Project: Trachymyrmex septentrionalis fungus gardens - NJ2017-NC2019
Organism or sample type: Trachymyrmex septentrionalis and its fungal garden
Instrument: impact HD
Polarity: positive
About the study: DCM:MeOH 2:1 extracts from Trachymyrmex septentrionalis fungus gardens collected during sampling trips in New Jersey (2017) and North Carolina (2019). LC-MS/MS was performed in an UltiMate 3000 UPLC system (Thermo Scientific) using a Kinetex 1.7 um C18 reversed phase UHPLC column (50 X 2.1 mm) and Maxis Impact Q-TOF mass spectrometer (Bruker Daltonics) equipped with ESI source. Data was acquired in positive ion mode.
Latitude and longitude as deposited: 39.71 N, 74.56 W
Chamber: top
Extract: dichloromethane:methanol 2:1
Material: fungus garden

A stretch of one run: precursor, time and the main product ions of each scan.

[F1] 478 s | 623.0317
	623.0322 -- 100.0
	620.7068 -- 86.0
	558.0162 -- 32.2
	541.0067 -- 10.8
	540.0037 -- 90.4
	477.9863 -- 38.4
	475.9929 -- 23.1
	457.9796 -- 8.3
	455.9827 -- 20.6
	415.9664 -- 10.2
	413.9695 -- 12.0
	395.9577 -- 4.9
	393.9626 -- 15.4
	353.9481 -- 6.0
	351.9488 -- 7.9
	331.9431 -- 11.0
	287.9345 -- 4.8
	269.9264 -- 4.3

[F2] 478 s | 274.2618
	274.2618 -- 100.0
	272.2458 -- 6.1
	256.2500 -- 25.7
	254.2354 -- 9.6
	230.2324 -- 4.5
	106.0584 -- 7.5
	100.0474 -- 5.1
	88.0473 -- 4.4
	70.0310 -- 4.8

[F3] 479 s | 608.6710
	608.6703 -- 100.0
	606.6685 -- 1.0
	605.4684 -- 0.5
	592.6650 -- 1.0
	591.6628 -- 3.3
	590.6597 -- 6.6
	357.3829 -- 0.7
	356.3799 -- 1.9
	353.3892 -- 5.8
	352.3860 -- 21.0
	338.3665 -- 1.0
	324.3532 -- 1.5
	301.3194 -- 0.8
	300.3154 -- 3.0
	297.3240 -- 4.6
	296.3198 -- 23.8
	282.3036 -- 1.3

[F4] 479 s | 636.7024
	636.7020 -- 100.0
	634.6844 -- 1.1
	634.5079 -- 1.6
	633.5118 -- 2.1
	633.4589 -- 1.2
	620.7014 -- 1.4
	619.6932 -- 3.7
	618.6927 -- 4.8
	469.3641 -- 1.9
	357.3832 -- 0.8
	356.3853 -- 1.6
	353.3897 -- 4.7
	352.3842 -- 15.7
	328.3460 -- 1.5
	325.3567 -- 6.1
	324.3539 -- 15.1
	296.3241 -- 1.0
	109.0729 -- 1.2

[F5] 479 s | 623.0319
	623.0320 -- 100.0
	620.7056 -- 81.6
	558.0160 -- 29.1
	541.0032 -- 8.6
	540.0045 -- 90.6
	477.9850 -- 27.2
	475.9866 -- 17.9
	457.9786 -- 5.0
	455.9858 -- 13.5
	415.9669 -- 12.3
	413.9726 -- 8.3
	393.9654 -- 14.9
	363.2443 -- 4.4
	353.9500 -- 4.0
	351.9539 -- 5.6
	331.9443 -- 8.4
	290.9183 -- 3.8
	289.9295 -- 4.8

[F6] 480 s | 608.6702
	608.6700 -- 100.0
	606.6616 -- 1.1
	605.5026 -- 0.6
	592.6672 -- 0.8
	591.6658 -- 3.4
	590.6599 -- 7.7
	357.3820 -- 0.5
	356.3802 -- 2.8
	354.3887 -- 0.8
	353.3893 -- 5.8
	352.3853 -- 21.8
	338.3698 -- 1.1
	324.3503 -- 1.3
	300.3150 -- 2.3
	297.3242 -- 5.4
	296.3204 -- 25.7
	282.3010 -- 0.6
	85.0697 -- 0.8

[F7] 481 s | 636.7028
	636.7016 -- 100.0
	634.7239 -- 1.2
	634.5105 -- 3.2
	633.5131 -- 2.6
	633.4356 -- 1.0
	619.6934 -- 3.7
	618.6908 -- 6.5
	380.4195 -- 1.1
	356.3789 -- 2.2
	353.3884 -- 3.3
	352.3860 -- 16.6
	338.3681 -- 1.1
	328.3478 -- 2.8
	325.3562 -- 5.0
	324.3525 -- 17.5
	310.3326 -- 1.6
	297.3255 -- 0.9
	296.3225 -- 1.8

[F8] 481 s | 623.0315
	623.0327 -- 100.0
	620.7080 -- 84.0
	558.0146 -- 26.9
	541.0088 -- 9.1
	540.0045 -- 81.1
	477.9845 -- 35.5
	475.9891 -- 18.0
	457.9722 -- 4.1
	455.9850 -- 13.7
	415.9681 -- 11.2
	413.9709 -- 12.5
	393.9634 -- 20.3
	353.9475 -- 4.2
	351.9513 -- 7.9
	333.9395 -- 4.5
	331.9461 -- 12.9
	289.9283 -- 7.2
	269.9242 -- 5.2

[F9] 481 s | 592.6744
	592.6746 -- 100.0
	590.6581 -- 0.8
	590.5660 -- 1.4
	590.5185 -- 0.8
	590.4695 -- 1.1
	589.4775 -- 3.3
	576.6229 -- 0.6
	533.2491 -- 1.1
	352.3889 -- 0.7
	352.3127 -- 0.8
	338.3693 -- 0.7
	284.3190 -- 1.6
	282.3000 -- 1.0
	251.1138 -- 0.8
	157.0763 -- 0.6
	149.1047 -- 0.6
	135.0938 -- 0.6

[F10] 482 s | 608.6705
	608.6700 -- 100.0
	606.6863 -- 0.9
	606.6556 -- 0.9
	592.6712 -- 0.7
	591.6608 -- 2.9
	590.6603 -- 6.7
	357.3828 -- 0.5
	356.3837 -- 2.3
	354.3961 -- 0.6
	353.3885 -- 4.5
	352.3857 -- 20.2
	338.3658 -- 0.9
	324.3510 -- 1.2
	300.3144 -- 2.3
	298.3303 -- 0.6
	297.3227 -- 5.2
	296.3200 -- 21.6
	282.3059 -- 1.0

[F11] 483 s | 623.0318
	623.0313 -- 100.0
	621.4921 -- 4.8
	620.7065 -- 93.7
	620.4958 -- 4.4
	602.0196 -- 4.0
	558.0154 -- 30.9
	541.0100 -- 9.3
	540.0030 -- 74.3
	477.9850 -- 28.0
	475.9872 -- 18.7
	457.9885 -- 4.0
	455.9813 -- 16.2
	415.9643 -- 10.5
	413.9713 -- 9.4
	395.9596 -- 3.9
	393.9644 -- 17.8
	351.9509 -- 6.1
	331.9448 -- 9.3

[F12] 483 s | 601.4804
	601.4812 -- 100.0
	599.5316 -- 16.4
	599.4972 -- 18.5
	599.4465 -- 7.8
	598.6052 -- 7.3
	598.5175 -- 9.3
	572.5701 -- 3.8
	501.3878 -- 7.0
	473.3981 -- 4.5
	320.2845 -- 11.7
	319.2071 -- 6.0
	318.2050 -- 11.5
	317.1995 -- 64.2
	275.1132 -- 4.1
	149.1110 -- 7.7
	109.0749 -- 3.9
	106.0415 -- 4.7
	95.0565 -- 6.7

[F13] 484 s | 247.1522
	189.0935 -- 3.9
	165.0926 -- 10.8
	148.0643 -- 28.2
	125.0620 -- 6.4
	124.0616 -- 100.0
	107.0336 -- 15.0
	88.0465 -- 2.8
	83.0306 -- 6.8

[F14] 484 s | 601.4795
	601.4791 -- 100.0
	599.5311 -- 16.2
	599.4600 -- 9.9
	598.5386 -- 6.3
	598.5027 -- 5.0
	572.5713 -- 4.3
	501.3865 -- 5.2
	321.2851 -- 4.6
	320.2841 -- 5.3
	319.2094 -- 6.7
	318.2043 -- 10.5
	317.1967 -- 45.7
	292.2874 -- 4.2
	275.1186 -- 6.0
	181.0627 -- 3.9
	149.1122 -- 3.8
	135.0949 -- 4.1
	107.0557 -- 3.8

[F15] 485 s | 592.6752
	592.6747 -- 100.0
	590.6595 -- 0.8
	590.4821 -- 2.1
	590.3928 -- 1.0
	589.5057 -- 1.1
	589.4568 -- 1.1
	589.3923 -- 0.9
	589.3204 -- 0.5
	535.2790 -- 0.5
	533.2553 -- 0.7
	352.3865 -- 0.5
	340.3869 -- 0.8
	338.3680 -- 0.7
	312.3147 -- 1.1
	282.3111 -- 0.7
	124.0635 -- 0.6
	124.0203 -- 0.5

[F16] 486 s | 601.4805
	601.4789 -- 100.0
	599.5351 -- 18.6
	599.4928 -- 9.4
	598.5988 -- 5.2
	598.5135 -- 6.4
	598.4552 -- 4.9
	572.5778 -- 4.0
	503.4170 -- 3.9
	501.3878 -- 4.1
	320.2876 -- 7.9
	319.2144 -- 9.0
	318.2005 -- 5.2
	317.1985 -- 50.1
	292.2955 -- 4.5
	181.0601 -- 5.7
	163.1284 -- 6.2
	149.1089 -- 6.1
	95.0582 -- 5.4

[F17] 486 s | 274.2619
	274.2607 -- 100.0
	256.2475 -- 14.3
	254.2321 -- 15.0
	230.2328 -- 9.3
	230.1255 -- 4.8
	106.0580 -- 15.3
	102.0637 -- 5.5
	88.0474 -- 6.7

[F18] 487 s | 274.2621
	274.2603 -- 100.0
	256.2473 -- 12.7
	256.1327 -- 3.9
	254.2336 -- 11.5
	230.1244 -- 5.2
	212.2210 -- 6.6
	88.0459 -- 9.8
	70.0325 -- 4.1

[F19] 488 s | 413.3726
	413.3737 -- 19.0
	411.4315 -- 75.9
	411.1904 -- 7.2
	410.4311 -- 100.0
	368.3791 -- 12.3
	199.1289 -- 7.2
	175.0939 -- 8.0
	157.0801 -- 6.3
	149.1130 -- 6.3
	147.0926 -- 6.7
	133.0780 -- 5.9
	123.0535 -- 9.6
	119.0580 -- 12.8
	109.0750 -- 5.5
	109.0363 -- 24.8
	97.0345 -- 9.4
	95.0572 -- 8.2
	81.0393 -- 9.4

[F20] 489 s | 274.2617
	274.2618 -- 100.0
	256.2511 -- 16.9
	254.2333 -- 9.2
	212.2192 -- 9.6
	106.0587 -- 16.3
	102.0621 -- 9.9
	88.0473 -- 13.4
	70.0303 -- 5.4

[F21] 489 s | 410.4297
	410.4306 -- 100.0
	408.4182 -- 3.1
	408.3547 -- 3.9
	368.3816 -- 8.9
	237.0958 -- 2.6
	189.1103 -- 2.7
	179.0487 -- 3.9
	177.1088 -- 2.8
	175.0922 -- 7.1
	163.1257 -- 3.0
	157.0796 -- 4.5
	149.1102 -- 4.3
	119.0595 -- 6.2
	109.0754 -- 6.5
	105.0435 -- 3.0
	97.0742 -- 2.7
	97.0369 -- 2.6

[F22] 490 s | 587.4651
	587.4643 -- 100.0
	585.5283 -- 17.7
	585.4521 -- 22.6
	584.5662 -- 4.1
	584.5246 -- 6.6
	584.4832 -- 7.8
	558.0167 -- 6.1
	528.4391 -- 4.0
	352.3166 -- 4.3
	332.2149 -- 4.7
	331.2149 -- 38.3
	209.0961 -- 3.7
	121.0773 -- 3.5

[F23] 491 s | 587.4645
	587.4648 -- 100.0
	585.5239 -- 13.4
	585.4503 -- 30.0
	584.5223 -- 7.5
	558.0131 -- 6.2
	489.4083 -- 3.2
	352.3118 -- 6.4
	332.2162 -- 21.6
	331.2158 -- 54.2
	245.2198 -- 3.2
	221.0950 -- 3.3
	209.0948 -- 3.1
	193.0638 -- 3.2
	121.0757 -- 4.1
	71.0555 -- 3.5

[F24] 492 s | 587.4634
	587.4648 -- 100.0
	585.5170 -- 12.7
	585.4456 -- 14.9
	585.3293 -- 2.6
	584.5453 -- 2.9
	584.4945 -- 7.0
	558.0174 -- 5.3
	487.4037 -- 2.8
	332.2184 -- 11.8
	331.2145 -- 48.8
	209.0605 -- 2.9
	181.0606 -- 3.0
	124.0618 -- 2.8

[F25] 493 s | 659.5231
	659.5216 -- 100.0
	657.5728 -- 6.6
	657.5028 -- 3.6
	657.4047 -- 16.2
	656.6198 -- 4.4
	656.4849 -- 2.7
	551.3232 -- 3.2
	495.2590 -- 4.0
	491.3663 -- 8.6
	417.3255 -- 2.5
	383.2367 -- 5.5
	375.2475 -- 5.3
	352.3887 -- 3.1
	319.2162 -- 6.8
	173.0955 -- 3.6
	155.0844 -- 2.4
	109.0755 -- 2.3
	107.0582 -- 2.3

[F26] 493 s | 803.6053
	803.6066 -- 96.4
	801.6034 -- 35.7
	800.6236 -- 19.3
	786.5989 -- 9.3
	785.5922 -- 13.2
	675.4730 -- 9.4
	674.4719 -- 48.8
	673.4655 -- 100.0
	633.5081 -- 13.0
	507.3708 -- 13.3
	505.3455 -- 12.6
	491.3648 -- 12.5
	405.3680 -- 9.2
	383.2388 -- 13.8
	212.1446 -- 10.2
	195.0810 -- 10.6
	184.0545 -- 8.7
	109.0735 -- 12.6

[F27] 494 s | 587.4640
	587.4634 -- 100.0
	585.5109 -- 10.4
	585.4432 -- 8.7
	584.5969 -- 2.1
	584.5169 -- 4.5
	584.4750 -- 3.5
	529.3729 -- 2.8
	333.2258 -- 4.3
	332.2173 -- 17.8
	331.2161 -- 59.6
	292.2910 -- 2.2
	284.2524 -- 2.5
	135.0915 -- 2.5

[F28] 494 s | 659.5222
	659.5216 -- 100.0
	657.5691 -- 6.8
	657.5138 -- 7.6
	657.4014 -- 7.1
	607.3925 -- 12.0
	552.3279 -- 8.2
	551.3239 -- 22.0
	496.2650 -- 8.6
	495.2632 -- 35.1
	491.3687 -- 19.8
	439.1948 -- 14.8
	383.2331 -- 6.9
	375.2451 -- 6.0
	341.3033 -- 2.9
	319.2159 -- 13.2
	263.2285 -- 2.9
	193.1016 -- 2.8
	109.0743 -- 6.6

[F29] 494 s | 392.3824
	392.3821 -- 100.0
	365.3901 -- 16.7
	364.3864 -- 87.1
	292.2878 -- 14.6
	279.1426 -- 5.4
	182.1339 -- 35.4
	154.1372 -- 56.6
	149.1088 -- 5.7
	95.0564 -- 8.9
	84.0501 -- 9.2

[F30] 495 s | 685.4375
	685.4370 -- 100.0
